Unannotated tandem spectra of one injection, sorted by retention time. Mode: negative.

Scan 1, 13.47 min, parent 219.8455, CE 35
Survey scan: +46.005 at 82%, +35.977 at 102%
m/z 79.0220 [67]; 79.0436 [78]; 145.1645 [100]; 151.0542 [77]; 179.9192 [81]; 183.9734 [77]

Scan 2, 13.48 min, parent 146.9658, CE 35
m/z 61.9881 [100]

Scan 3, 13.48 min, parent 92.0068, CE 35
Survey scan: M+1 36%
m/z 50.5711 [77]; 50.9169 [81]; 61.4797 [94]; 61.4859 [85]; 61.8238 [91]; 62.3650 [100]; 62.8595 [95]; 70.0109 [86]; 70.8556 [81]

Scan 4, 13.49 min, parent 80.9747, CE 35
m/z 69.5686 [100]

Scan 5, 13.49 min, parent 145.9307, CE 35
m/z 56.5351 [34]; 61.9879 [100]; 63.9098 [35]; 73.3737 [31]; 94.0992 [30]; 117.6233 [37]

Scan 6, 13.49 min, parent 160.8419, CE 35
m/z 52.0286 [23]; 71.9511 [22]; 104.9861 [31]; 155.8783 [25]; 160.8418 [100]

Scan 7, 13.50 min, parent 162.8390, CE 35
m/z 50.8993 [45]; 56.9486 [64]; 61.9880 [71]; 65.9122 [52]; 101.0908 [53]; 162.8390 [100]

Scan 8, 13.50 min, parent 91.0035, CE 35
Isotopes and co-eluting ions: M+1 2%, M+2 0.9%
m/z 50.5791 [81]; 53.6396 [79]; 55.7635 [85]; 55.8624 [72]; 63.6129 [79]; 68.6934 [90]; 69.5476 [92]; 75.9815 [100]

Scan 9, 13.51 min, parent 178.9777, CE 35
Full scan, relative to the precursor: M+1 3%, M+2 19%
m/z 73.0296 [3]; 77.0183 [4]; 83.0357 [3]; 90.9978 [100]; 94.9727 [4]; 94.9926 [7]; 134.9877 [90]; 178.9774 [10]

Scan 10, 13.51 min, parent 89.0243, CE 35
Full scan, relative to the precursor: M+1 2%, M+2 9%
m/z 57.3053 [15]; 59.1854 [13]; 67.4582 [13]; 68.4503 [12]; 71.8636 [13]; 76.6933 [13]; 89.0241 [100]

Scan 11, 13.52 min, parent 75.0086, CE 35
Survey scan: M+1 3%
m/z 56.4516 [16]; 75.0085 [100]

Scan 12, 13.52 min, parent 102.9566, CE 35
m/z 54.1892 [91]; 65.4604 [91]; 66.6368 [100]; 88.6037 [87]; 89.4830 [91]

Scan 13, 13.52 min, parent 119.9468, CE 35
m/z 50.2689 [9]; 50.3180 [9]; 58.4987 [8]; 61.9881 [100]; 62.5676 [8]; 73.5636 [10]; 77.5935 [9]; 78.6325 [9]; 91.0177 [9]; 107.3458 [9]

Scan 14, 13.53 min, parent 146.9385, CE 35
m/z 61.9881 [100]

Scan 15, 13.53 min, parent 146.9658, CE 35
m/z 61.9881 [100]

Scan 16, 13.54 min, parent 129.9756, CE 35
m/z 61.9881 [100]

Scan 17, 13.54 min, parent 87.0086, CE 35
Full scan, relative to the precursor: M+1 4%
m/z 61.1952 [79]; 61.2957 [71]; 62.0644 [77]; 63.4422 [74]; 63.7078 [69]; 70.0970 [87]; 76.3437 [78]; 82.2969 [77]; 87.0083 [100]

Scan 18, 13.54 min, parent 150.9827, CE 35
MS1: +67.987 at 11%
m/z 56.9157 [36]; 62.9559 [48]; 63.0028 [59]; 99.9482 [49]; 106.9924 [100]; 107.1006 [42]

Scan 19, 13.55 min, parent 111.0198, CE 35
m/z 69.0010 [51]; 78.9586 [78]; 107.0550 [51]; 111.0197 [100]

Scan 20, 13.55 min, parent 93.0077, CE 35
m/z 52.8880 [94]; 61.3044 [91]; 63.8529 [81]; 65.2742 [82]; 71.1167 [100]; 73.5848 [93]

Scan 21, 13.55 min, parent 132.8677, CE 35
m/z 54.1772 [31]; 63.6138 [36]; 89.7370 [30]; 91.0442 [35]; 132.8673 [100]

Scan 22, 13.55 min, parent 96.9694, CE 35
m/z 62.8581 [7]; 70.6489 [7]; 78.9588 [100]; 79.9571 [80]; 89.6445 [7]; 92.4587 [8]

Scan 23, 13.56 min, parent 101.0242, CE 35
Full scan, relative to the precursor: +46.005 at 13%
m/z 62.4167 [90]; 78.1619 [100]; 79.5053 [98]; 90.4178 [97]; 96.5548 [86]

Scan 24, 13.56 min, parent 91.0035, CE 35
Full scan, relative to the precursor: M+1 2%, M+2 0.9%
m/z 65.6104 [84]; 65.9680 [92]; 77.1706 [85]; 80.5279 [83]; 85.0341 [100]

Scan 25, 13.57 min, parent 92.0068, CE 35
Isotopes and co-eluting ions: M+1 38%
m/z 54.4192 [100]; 63.2157 [87]; 74.8174 [98]; 90.3515 [81]

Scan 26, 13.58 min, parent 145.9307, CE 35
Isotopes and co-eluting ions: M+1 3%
m/z 55.5502 [37]; 56.6324 [43]; 58.8659 [35]; 59.5804 [40]; 61.9881 [100]; 63.6296 [40]; 64.5959 [46]; 65.7999 [36]; 75.8521 [45]; 99.7995 [45]

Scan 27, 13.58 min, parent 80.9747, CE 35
m/z 51.4872 [88]; 54.3873 [77]; 57.5208 [82]; 58.3649 [100]; 67.6186 [82]; 67.9399 [94]; 72.6645 [76]

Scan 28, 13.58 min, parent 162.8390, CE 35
m/z 59.9035 [46]; 73.8895 [50]; 135.0166 [63]; 162.8389 [100]

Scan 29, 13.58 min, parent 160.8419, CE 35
m/z 62.2026 [19]; 71.1521 [21]; 101.4777 [22]; 115.9108 [21]; 130.5301 [24]; 132.9813 [29]; 151.4785 [21]; 160.8417 [100]

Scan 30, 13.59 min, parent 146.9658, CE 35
m/z 61.9881 [100]

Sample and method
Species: Vibrio cholerae
Instrument: Thermo Fusion Orbitrap
Sample: method: rp neg; strain: N16961 background; material: bacterial cells
Project: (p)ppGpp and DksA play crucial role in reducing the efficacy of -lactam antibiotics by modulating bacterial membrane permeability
